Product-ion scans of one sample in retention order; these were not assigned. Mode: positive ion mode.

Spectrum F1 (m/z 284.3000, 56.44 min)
267.267; 100 | 249.270; 57 | 266.240; 35 | 256.262; 14 | 247.281; 13 | 222.993; 6 | 242.301; 5 | 228.254; 5 | 130.129; 4 | 213.249; 4 | 239.268; 4 | 137.176; 4 | 170.175; 3 | 230.173; 3 | 185.073; 3 | 102.058; 3 | 126.870; 3 | 211.149; 3

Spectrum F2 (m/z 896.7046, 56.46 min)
896.696; 100 | 811.808; 37 | 275.064; 34 | 840.703; 29 | 838.527; 22 | 711.547; 20 | 592.308; 19 | 513.463; 17 | 621.525; 16 | 824.490; 15 | 749.650; 15 | 878.672; 15 | 779.475; 15 | 791.902; 14 | 742.886; 13 | 620.626; 12 | 615.452; 11 | 880.088; 11

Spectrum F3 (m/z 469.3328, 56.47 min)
329.162; 100 | 451.419; 63 | 413.157; 6 | 397.422; 5 | 452.349; 4 | 170.986; 4 | 450.449; 3

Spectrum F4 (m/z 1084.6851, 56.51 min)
1067.824; 100 | 1066.852; 66 | 309.352; 37 | 635.444; 31 | 434.109; 30 | 767.679; 24 | 999.597; 24 | 1049.751; 22 | 833.441; 21 | 895.780; 20 | 828.609; 19 | 961.530; 18 | 959.282; 18 | 673.427; 14 | 742.501; 14 | 1031.241; 12 | 792.590; 12 | 682.339; 10

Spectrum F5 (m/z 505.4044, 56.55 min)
487.496; 100 | 488.348; 80 | 433.409; 9 | 463.535; 8 | 459.497; 7 | 477.350; 7 | 489.107; 6 | 280.992; 5 | 275.275; 5 | 447.549; 4 | 250.095; 4 | 333.184; 4 | 311.269; 4 | 450.251; 4 | 369.292; 3 | 259.125; 3 | 379.387; 3 | 313.193; 3

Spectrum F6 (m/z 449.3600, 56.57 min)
309.151; 100 | 308.191; 76 | 141.102; 73 | 431.340; 67 | 142.109; 55 | 291.144; 40 | 85.083; 36 | 290.184; 35 | 307.199; 26 | 99.085; 16 | 143.154; 14 | 413.439; 12 | 297.239; 12 | 192.096; 11 | 395.355; 10 | 149.059; 9 | 167.036; 8 | 377.462; 7

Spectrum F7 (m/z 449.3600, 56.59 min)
309.179; 100 | 308.167; 84 | 141.102; 73 | 431.417; 69 | 142.136; 63 | 290.177; 52 | 291.152; 49 | 85.116; 39 | 99.103; 25 | 289.156; 24 | 307.204; 21 | 143.176; 14 | 192.160; 13 | 100.107; 13 | 413.381; 10 | 297.341; 8 | 167.072; 7 | 430.451; 7

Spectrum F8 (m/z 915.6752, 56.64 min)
469.438; 100 | 830.591; 31 | 897.625; 23 | 859.661; 17 | 869.848; 10 | 284.268; 10 | 843.731; 7 | 369.417; 7 | 841.362; 6 | 368.274; 6 | 630.596; 6 | 811.621; 5 | 621.612; 4 | 590.675; 4 | 283.074; 4 | 667.766; 4 | 883.452; 4 | 725.848; 3

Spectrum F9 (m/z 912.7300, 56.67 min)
706.706; 100 | 825.737; 85 | 867.971; 83 | 694.740; 80 | 871.597; 77 | 856.745; 74 | 687.923; 61 | 496.423; 57 | 521.373; 47 | 827.453; 42 | 219.176; 40 | 824.971; 39 | 880.986; 36 | 481.483; 36 | 764.994; 35 | 189.138; 34 | 480.494; 34 | 514.359; 34

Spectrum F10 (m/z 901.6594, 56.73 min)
695.471; 100 | 883.913; 52 | 455.668; 50 | 515.477; 47 | 469.339; 46 | 845.504; 46 | 843.770; 42 | 716.546; 33 | 841.813; 28 | 759.532; 25 | 639.414; 24 | 811.109; 23 | 840.038; 22 | 307.295; 19 | 531.255; 18 | 870.047; 18 | 789.431; 18 | 489.213; 18

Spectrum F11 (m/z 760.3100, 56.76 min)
760.308; 100 | 314.308; 37 | 184.075; 24 | 508.024; 2

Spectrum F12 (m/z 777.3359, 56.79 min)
760.483; 100 | 759.605; 84 | 390.284; 25 | 184.085; 24 | 391.321; 17 | 721.449; 15 | 636.422; 13 | 742.043; 10 | 312.303; 10 | 388.358; 9 | 599.014; 9 | 393.457; 7 | 571.306; 7 | 311.302; 6 | 664.494; 6 | 751.583; 6 | 479.515; 6 | 563.721; 5

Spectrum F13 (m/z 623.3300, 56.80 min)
416.187; 100 | 434.161; 88 | 239.085; 79 | 225.069; 76 | 229.101; 64 | 415.183; 57 | 433.158; 54 | 240.089; 50 | 226.073; 47 | 230.104; 38 | 417.190; 33 | 435.163; 31 | 147.118; 30 | 338.199; 28 | 245.000; 25 | 161.098; 20 | 173.038; 20 | 148.121; 16

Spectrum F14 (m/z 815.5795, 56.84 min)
184.075; 100 | 195.038; 80 | 219.176; 71 | 545.239; 29 | 563.255; 23 | 116.969; 19 | 621.351; 15 | 185.078; 10 | 233.191; 10 | 379.202; 8 | 597.375; 7 | 531.221; 7 | 415.180; 6 | 220.098; 5 | 378.202; 5 | 284.298; 5 | 306.109; 5 | 407.205; 4

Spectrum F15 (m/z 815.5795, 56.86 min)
219.110; 100 | 798.542; 31 | 233.130; 29 | 194.966; 16 | 742.454; 16 | 524.229; 16 | 797.909; 15 | 609.248; 13 | 621.378; 12 | 597.436; 10 | 545.202; 9 | 563.322; 7 | 184.135; 6 | 630.130; 6 | 362.067; 6 | 203.112; 6 | 815.572; 5 | 596.414; 5

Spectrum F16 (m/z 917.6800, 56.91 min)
899.651; 100 | 862.014; 83 | 900.599; 74 | 471.405; 50 | 470.449; 41 | 627.506; 40 | 369.249; 26 | 261.288; 25 | 873.451; 24 | 673.800; 23 | 469.483; 22 | 843.776; 21 | 732.492; 19 | 826.870; 18 | 833.632; 17 | 841.872; 17 | 693.691; 17 | 871.780; 16

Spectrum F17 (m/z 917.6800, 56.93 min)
470.284; 100 | 899.812; 65 | 900.606; 59 | 471.295; 48 | 469.439; 36 | 859.580; 31 | 396.200; 20 | 881.691; 18 | 676.673; 16 | 769.705; 16 | 592.319; 15 | 531.666; 14 | 735.431; 13 | 731.735; 13 | 570.414; 13 | 686.113; 12 | 604.188; 10 | 377.222; 9

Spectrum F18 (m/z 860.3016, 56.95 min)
314.318; 100 | 608.044; 43 | 315.310; 25 | 650.112; 10 | 803.568; 9 | 842.621; 8 | 620.165; 8 | 841.841; 7 | 469.455; 7 | 720.207; 6 | 800.689; 5 | 664.198; 5 | 470.442; 4 | 843.569; 4

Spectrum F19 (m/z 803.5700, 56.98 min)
219.176; 100 | 220.179; 94 | 221.183; 18 | 184.074; 9 | 507.531; 5 | 535.505; 5 | 701.487; 4 | 636.392; 4 | 303.158; 4 | 757.476; 4 | 624.856; 4 | 616.426; 4 | 163.813; 4 | 109.078; 4 | 209.973; 3

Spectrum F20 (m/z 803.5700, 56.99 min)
219.118; 100 | 220.117; 79 | 786.607; 51 | 221.131; 20 | 785.684; 20 | 730.497; 12 | 729.840; 8 | 203.098; 7 | 204.093; 5 | 562.373; 4 | 728.908; 3 | 561.389; 3 | 784.908; 2 | 784.270; 2 | 560.608; 2

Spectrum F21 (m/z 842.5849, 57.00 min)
824.481; 100 | 787.483; 73 | 807.670; 51 | 298.359; 44 | 702.622; 38 | 784.757; 35 | 825.561; 34 | 785.659; 29 | 766.550; 26 | 184.135; 25 | 741.396; 24 | 487.264; 22 | 783.990; 21 | 545.346; 20 | 786.527; 17 | 758.067; 17 | 657.651; 13 | 219.098; 13

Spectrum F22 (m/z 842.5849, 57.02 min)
787.364; 100 | 824.730; 63 | 807.438; 52 | 662.518; 43 | 784.427; 39 | 783.173; 37 | 766.594; 33 | 825.707; 32 | 782.569; 25 | 298.291; 23 | 657.627; 22 | 741.492; 20 | 785.504; 20 | 702.511; 19 | 569.537; 18 | 624.523; 17 | 506.174; 17 | 579.437; 17

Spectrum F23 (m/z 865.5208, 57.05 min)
579.386; 100 | 599.258; 79 | 543.196; 44 | 655.321; 37 | 369.186; 14 | 391.228; 14 | 313.122; 11 | 523.323; 7 | 181.027; 6 | 487.132; 3 | 283.111; 2

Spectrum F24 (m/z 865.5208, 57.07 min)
579.421; 100 | 809.493; 28 | 655.332; 21 | 599.293; 11

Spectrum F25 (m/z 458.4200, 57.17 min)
325.313; 100 | 174.083; 60 | 326.177; 15 | 402.131; 15 | 440.399; 14 | 394.231; 7 | 271.214; 6 | 156.063; 5 | 441.346; 3 | 241.182; 3

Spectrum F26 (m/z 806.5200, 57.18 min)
806.514; 100 | 370.177; 18 | 184.075; 15 | 588.346; 14 | 152.008; 5 | 219.176; 4 | 241.158; 3

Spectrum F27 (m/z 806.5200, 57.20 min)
588.364; 100 | 370.145; 51 | 589.335; 10 | 241.087; 7 | 184.024; 5 | 371.165; 3 | 587.451; 2

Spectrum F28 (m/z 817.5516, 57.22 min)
184.075; 100 | 219.176; 76 | 310.312; 35 | 185.078; 20 | 195.037; 14 | 353.357; 11 | 561.264; 11 | 179.107; 9 | 408.201; 9 | 163.114; 8 | 308.272; 6 | 461.529; 6 | 369.186; 5 | 284.860; 5 | 618.392; 5 | 641.787; 5 | 187.211; 5

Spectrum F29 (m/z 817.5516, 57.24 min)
219.140; 100 | 744.489; 99 | 576.261; 90 | 688.421; 85 | 632.502; 62 | 799.701; 54 | 561.294; 47 | 800.602; 44 | 782.712; 42 | 560.375; 30 | 184.100; 25 | 772.549; 22 | 353.389; 19 | 508.175; 19 | 220.106; 19 | 611.360; 18 | 526.267; 15 | 610.383; 15

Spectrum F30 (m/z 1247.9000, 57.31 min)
805.564; 100 | 1192.667; 48 | 1026.656; 34 | 1025.938; 31 | 719.653; 30 | 806.525; 29 | 627.278; 25 | 969.636; 24 | 1205.306; 22 | 1204.668; 18 | 897.470; 17 | 1203.819; 15 | 756.317; 15 | 720.624; 14 | 913.312; 10 | 943.892; 8 | 1191.588; 8 | 1137.597; 7

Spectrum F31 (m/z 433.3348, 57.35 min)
289.150; 100 | 275.094; 98 | 141.106; 65 | 127.125; 49 | 148.976; 43 | 415.461; 40 | 293.160; 26 | 377.119; 19 | 307.206; 18 | 321.071; 13 | 99.110; 12 | 322.902; 9 | 397.385; 4 | 416.394; 3 | 135.094; 3 | 167.053; 3 | 387.241; 2 | 373.358; 2

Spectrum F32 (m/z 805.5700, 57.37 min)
370.177; 100 | 152.008; 61 | 219.176; 47 | 588.346; 42 | 241.159; 38

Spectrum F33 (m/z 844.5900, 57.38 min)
219.176; 100 | 676.363; 24 | 732.426; 24 | 408.218; 24 | 570.322; 23 | 184.075; 22 | 514.260; 18 | 620.302; 18 | 223.134; 15 | 458.196; 13 | 352.153; 9 | 163.112; 7 | 380.184; 7 | 788.489; 6 | 279.197; 6 | 191.144; 5 | 564.243; 4 | 529.929; 4

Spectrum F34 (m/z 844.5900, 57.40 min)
788.510; 100 | 732.479; 17 | 626.379; 6 | 826.736; 6 | 563.344; 4 | 827.637; 4 | 787.620; 3 | 676.460; 3 | 789.506; 2

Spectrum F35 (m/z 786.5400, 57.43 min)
184.028; 100 | 768.833; 26 | 568.373; 19 | 730.630; 14 | 769.618; 12 | 751.612; 10 | 645.557; 10 | 350.115; 10 | 311.222; 7 | 312.255; 6 | 768.017; 5 | 567.462; 5 | 771.536; 5 | 347.393; 5 | 742.592; 4 | 731.405; 4 | 438.286; 4 | 489.006; 4

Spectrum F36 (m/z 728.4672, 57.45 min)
693.641; 100 | 710.673; 87 | 711.709; 61 | 390.300; 43 | 539.551; 30 | 665.587; 29 | 587.687; 26 | 672.630; 25 | 184.037; 22 | 511.573; 16 | 469.408; 16 | 483.472; 16 | 565.606; 15 | 369.420; 15 | 399.396; 13 | 651.735; 12 | 364.363; 11 | 441.423; 11

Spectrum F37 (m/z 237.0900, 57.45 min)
195.038; 100 | 116.969; 77 | 134.980; 12 | 152.990; 4

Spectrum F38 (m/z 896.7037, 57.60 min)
678.485; 100 | 896.700; 85 | 840.675; 55 | 283.338; 35 | 459.961; 21 | 791.682; 19 | 275.141; 17 | 879.763; 16 | 801.213; 15 | 601.638; 15 | 852.941; 14 | 647.320; 13 | 787.287; 13 | 823.396; 11 | 888.938; 11 | 233.158; 11 | 259.180; 11 | 310.261; 10

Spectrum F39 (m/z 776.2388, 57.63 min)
741.093; 100 | 503.057; 65 | 371.070; 31 | 429.041; 28 | 445.083; 27 | 355.031; 22 | 280.973; 19 | 519.232; 15 | 758.425; 10 | 390.356; 8 | 297.031; 6 | 739.582; 5 | 311.329; 4 | 389.204; 4 | 518.456; 4 | 635.640; 3 | 266.936; 3 | 312.267; 3

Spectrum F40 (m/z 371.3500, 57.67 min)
195.037; 100 | 116.969; 14 | 329.010; 11 | 310.999; 9 | 268.952; 7 | 353.046; 4 | 159.016; 2 | 118.984; 2 | 129.055; 2

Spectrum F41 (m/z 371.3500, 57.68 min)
328.989; 100 | 259.166; 75 | 353.239; 64 | 355.090; 42 | 147.010; 30 | 195.004; 25 | 129.002; 23 | 299.325; 19 | 241.106; 17 | 294.915; 13 | 310.956; 10 | 330.042; 9 | 268.877; 6 | 315.215; 4 | 296.077; 4 | 354.098; 3 | 242.145; 3 | 152.044; 3

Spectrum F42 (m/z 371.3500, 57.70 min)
328.994; 100 | 259.139; 68 | 353.213; 60 | 355.050; 34 | 194.959; 29 | 128.951; 25 | 146.983; 25 | 241.102; 22 | 299.224; 18 | 294.920; 13 | 329.970; 11 | 311.032; 10 | 353.982; 8 | 242.165; 4 | 268.939; 3 | 236.997; 3 | 111.124; 3 | 195.892; 3

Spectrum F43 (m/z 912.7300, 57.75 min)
353.335; 100 | 652.284; 96 | 512.176; 85 | 838.548; 72 | 646.724; 58 | 358.305; 44 | 601.617; 42 | 597.193; 42 | 694.460; 40 | 674.692; 33 | 660.892; 33 | 475.242; 29 | 889.228; 23 | 651.513; 21

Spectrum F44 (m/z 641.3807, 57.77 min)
194.962; 100 | 624.323; 65 | 623.406; 32 | 267.277; 27 | 339.925; 9 | 584.364; 7 | 283.220; 6 | 225.220; 6 | 435.145; 6 | 479.357; 5 | 585.321; 5 | 434.198; 5 | 569.538; 5 | 507.617; 4 | 578.554; 4 | 311.244; 4 | 508.523; 4 | 383.385; 4

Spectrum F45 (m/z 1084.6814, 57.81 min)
1067.748; 100 | 1066.929; 57 | 1028.797; 41 | 1066.059; 28 | 981.586; 24 | 1011.727; 19 | 910.706; 16 | 1050.912; 14 | 1050.016; 14 | 866.505; 13 | 961.871; 13 | 1014.460; 12 | 1052.795; 12 | 853.482; 12 | 821.402; 11 | 643.519; 10 | 439.294; 10 | 1043.718; 9

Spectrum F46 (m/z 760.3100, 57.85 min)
760.308; 100 | 184.075; 39 | 314.308; 38 | 508.025; 2 | 315.311; 1

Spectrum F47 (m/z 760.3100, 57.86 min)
314.307; 100 | 184.017; 78 | 508.046; 28 | 268.266; 7 | 520.083; 7

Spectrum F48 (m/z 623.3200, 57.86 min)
623.318; 100 | 434.160; 8 | 433.158; 5 | 435.164; 4 | 416.187; 1 | 225.069; 1 | 417.197; 1 | 378.097; 1 | 566.238; 1 | 415.182; 1 | 226.072; 1

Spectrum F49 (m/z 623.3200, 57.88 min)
417.161; 100 | 567.281; 26 | 361.077; 16 | 566.328; 9 | 511.216; 8 | 606.361; 8 | 434.191; 6 | 416.303; 6 | 510.245; 5 | 267.222; 5 | 321.982; 4 | 433.219; 4 | 605.718; 4 | 337.178; 3 | 415.169; 3 | 336.211; 2 | 335.156; 2 | 272.218; 2

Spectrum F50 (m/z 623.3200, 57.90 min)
417.156; 100 | 567.261; 22 | 361.072; 16 | 606.108; 11 | 566.326; 9 | 511.205; 8 | 416.480; 8 | 434.153; 7 | 510.214; 5 | 267.230; 5 | 433.158; 4 | 321.992; 3 | 336.240; 3 | 387.132; 2 | 272.180; 2 | 415.178; 2 | 435.259; 2

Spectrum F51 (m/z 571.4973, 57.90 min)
459.170; 100 | 272.957; 22 | 515.234; 13 | 403.105; 12 | 290.967; 7 | 137.134; 4 | 290.252; 4 | 561.239; 4 | 109.102; 4 | 287.743; 4 | 284.084; 3 | 95.087; 3 | 361.328; 3 | 410.765; 3 | 319.963; 3 | 263.237; 3 | 518.631; 3 | 121.073; 3

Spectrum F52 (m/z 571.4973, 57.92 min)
515.230; 100 | 553.466; 26 | 571.501; 20 | 459.297; 12 | 554.459; 12 | 499.369; 11 | 514.449; 9 | 431.170; 9 | 563.079; 6 | 290.275; 6 | 292.254; 4 | 555.284; 3 | 283.220; 3 | 273.049; 2 | 517.514; 2

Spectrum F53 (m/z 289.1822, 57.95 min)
187.097; 100 | 271.232; 100 | 163.138; 55 | 106.129; 39 | 233.244; 39 | 245.236; 28 | 261.152; 28 | 205.167; 26 | 89.102; 25 | 157.095; 24 | 169.031; 23 | 243.150; 21 | 271.885; 19 | 224.794; 14 | 123.121; 13 | 103.107; 13 | 211.199; 12 | 135.042; 12

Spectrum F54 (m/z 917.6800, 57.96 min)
899.708; 100 | 471.413; 64 | 861.419; 51 | 469.423; 45 | 470.355; 42 | 900.719; 33 | 711.472; 31 | 631.454; 24 | 311.254; 19 | 857.205; 18 | 857.845; 15 | 530.485; 14 | 859.731; 13 | 632.595; 12 | 885.579; 11 | 655.705; 11 | 806.648; 10 | 605.439; 10

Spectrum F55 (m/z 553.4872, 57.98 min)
481.470; 100 | 535.520; 40 | 463.469; 12 | 409.419; 11 | 482.097; 5

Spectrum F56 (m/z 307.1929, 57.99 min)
148.998; 100 | 166.980; 26 | 289.152; 24 | 141.131; 18 | 85.113; 17 | 71.075; 9 | 99.105; 8

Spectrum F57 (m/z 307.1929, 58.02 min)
148.995; 100 | 167.045; 25 | 289.187; 22 | 141.084; 19 | 99.129; 8

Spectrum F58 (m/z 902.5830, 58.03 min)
486.488; 100 | 844.601; 46 | 621.357; 25 | 842.498; 20 | 603.665; 16 | 550.212; 14 | 369.386; 14 | 609.436; 11 | 872.581; 10 | 447.486; 10 | 696.369; 9 | 802.386; 8 | 868.034; 8 | 885.590; 7 | 801.006; 7 | 891.938; 7 | 487.515; 7 | 730.927; 6

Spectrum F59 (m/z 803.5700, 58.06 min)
219.176; 100 | 220.179; 81 | 221.183; 15 | 696.534; 4 | 277.321; 3 | 104.027; 3 | 249.980; 3 | 166.924; 3 | 97.954; 3 | 141.094; 3 | 664.636; 3 | 425.214; 3 | 176.053; 3 | 190.895; 3 | 768.677; 3 | 406.146; 3 | 425.254; 2

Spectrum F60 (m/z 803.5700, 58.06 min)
219.175; 100 | 220.181; 71 | 786.455; 56 | 221.133; 22 | 730.530; 9 | 785.160; 9 | 203.114; 6 | 204.150; 5 | 729.667; 3 | 674.425; 2

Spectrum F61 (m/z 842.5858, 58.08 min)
787.415; 100 | 662.555; 17 | 824.504; 12 | 622.498; 9 | 731.490; 9 | 825.593; 7 | 369.163; 7 | 184.190; 6 | 807.849; 6 | 579.251; 4 | 757.521; 3 | 812.465; 3 | 788.104; 3 | 735.590; 3 | 571.474; 2 | 506.519; 2 | 701.699; 2 | 769.629; 2

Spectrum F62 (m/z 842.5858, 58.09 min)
787.439; 100 | 824.559; 28 | 807.829; 15 | 622.638; 12 | 731.458; 11 | 842.581; 11 | 825.556; 8 | 662.576; 8 | 184.222; 7 | 786.504; 5 | 657.574; 5 | 806.439; 4 | 788.615; 4 | 558.752; 3 | 291.045; 3 | 369.318; 3 | 701.734; 2 | 469.475; 2

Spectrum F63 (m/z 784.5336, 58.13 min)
184.026; 100 | 767.547; 21 | 766.413; 16 | 769.582; 15 | 752.435; 14 | 437.365; 12 | 599.672; 12 | 566.460; 11 | 219.170; 10 | 749.724; 8 | 220.195; 8 | 436.502; 7 | 565.547; 7 | 725.586; 6 | 728.538; 5 | 643.710; 5 | 184.847; 5 | 261.220; 4

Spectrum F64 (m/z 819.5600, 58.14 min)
219.176; 100 | 220.179; 77 | 184.075; 32 | 221.182; 16 | 179.108; 11 | 163.112; 7 | 180.112; 4 | 283.265; 4 | 311.298; 4 | 518.915; 2 | 721.604; 2 | 355.008; 2 | 308.124; 2

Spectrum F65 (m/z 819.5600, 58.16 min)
219.106; 100 | 746.439; 93 | 220.140; 77 | 745.432; 29 | 690.476; 28 | 689.861; 21 | 221.110; 18 | 634.364; 14 | 577.299; 9 | 633.295; 9 | 688.820; 9 | 203.118; 7 | 578.337; 7 | 179.033; 6 | 774.617; 6 | 744.070; 5 | 801.659; 5 | 521.122; 4

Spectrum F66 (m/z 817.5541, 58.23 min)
219.106; 100 | 744.530; 37 | 688.493; 18 | 743.886; 14 | 632.222; 12 | 576.165; 9 | 687.892; 7 | 203.087; 6 | 520.164; 5 | 179.091; 3 | 526.305; 3 | 742.620; 3 | 235.162; 2 | 772.446; 2

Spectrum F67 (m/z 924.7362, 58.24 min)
655.428; 100 | 906.781; 81 | 907.717; 32 | 704.863; 27 | 908.969; 24 | 706.480; 24 | 770.616; 24 | 777.983; 22 | 589.704; 22 | 634.625; 19 | 525.524; 18 | 618.735; 18 | 485.357; 18 | 866.732; 18 | 474.376; 16 | 717.832; 15 | 680.710; 15 | 736.495; 14

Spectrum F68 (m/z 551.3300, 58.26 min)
439.207; 100 | 495.270; 58 | 299.308; 14 | 383.144; 14 | 282.281; 14 | 313.324; 12 | 296.297; 10 | 310.313; 7 | 281.298; 7 | 551.334; 7 | 327.340; 7 | 268.266; 7 | 285.292; 7 | 295.313; 5 | 313.290; 4 | 422.402; 4 | 309.329; 3 | 296.261; 3

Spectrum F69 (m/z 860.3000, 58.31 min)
314.306; 100 | 608.137; 37 | 315.353; 17 | 620.076; 12 | 842.714; 8 | 841.889; 6 | 803.502; 5

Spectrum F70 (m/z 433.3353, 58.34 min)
289.110; 100 | 275.158; 80 | 141.085; 65 | 127.076; 53 | 293.172; 32 | 148.953; 30 | 377.103; 27 | 415.412; 26 | 307.220; 25 | 99.113; 15 | 321.055; 6 | 279.158; 3 | 397.411; 3 | 306.360; 3 | 349.392; 2 | 405.387; 2 | 414.495; 2 | 167.016; 2

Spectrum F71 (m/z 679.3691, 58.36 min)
184.015; 100 | 185.079; 21 | 662.527; 9 | 661.536; 6 | 621.545; 5 | 623.473; 5 | 469.385; 2

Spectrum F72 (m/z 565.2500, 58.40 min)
299.308; 100 | 282.281; 97 | 310.313; 97 | 327.339; 97 | 309.329; 44 | 281.298; 43 | 565.253; 7 | 547.565; 3

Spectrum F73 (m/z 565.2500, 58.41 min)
309.321; 100 | 281.288; 88 | 327.334; 33 | 509.194; 31 | 299.310; 29 | 547.596; 27 | 282.254; 20 | 310.283; 18 | 335.126; 5 | 271.219; 3 | 546.729; 2

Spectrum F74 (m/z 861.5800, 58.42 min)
219.176; 100 | 184.075; 97 | 315.311; 86 | 316.314; 77 | 220.180; 28 | 314.308; 24 | 205.160; 23 | 163.113; 11 | 771.530; 9 | 553.355; 7 | 552.348; 5 | 317.317; 5 | 404.093; 5 | 797.057; 5 | 488.176; 5 | 307.184; 5 | 415.157; 4 | 396.797; 4

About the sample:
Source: Mus musculus
Instrument: LTQ Orbitrap Velos
Preparation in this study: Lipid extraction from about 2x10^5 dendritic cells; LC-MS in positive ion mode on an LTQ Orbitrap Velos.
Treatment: mock inoculum
Method: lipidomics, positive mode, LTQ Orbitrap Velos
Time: 4 h
Material: dendritic cells
Title: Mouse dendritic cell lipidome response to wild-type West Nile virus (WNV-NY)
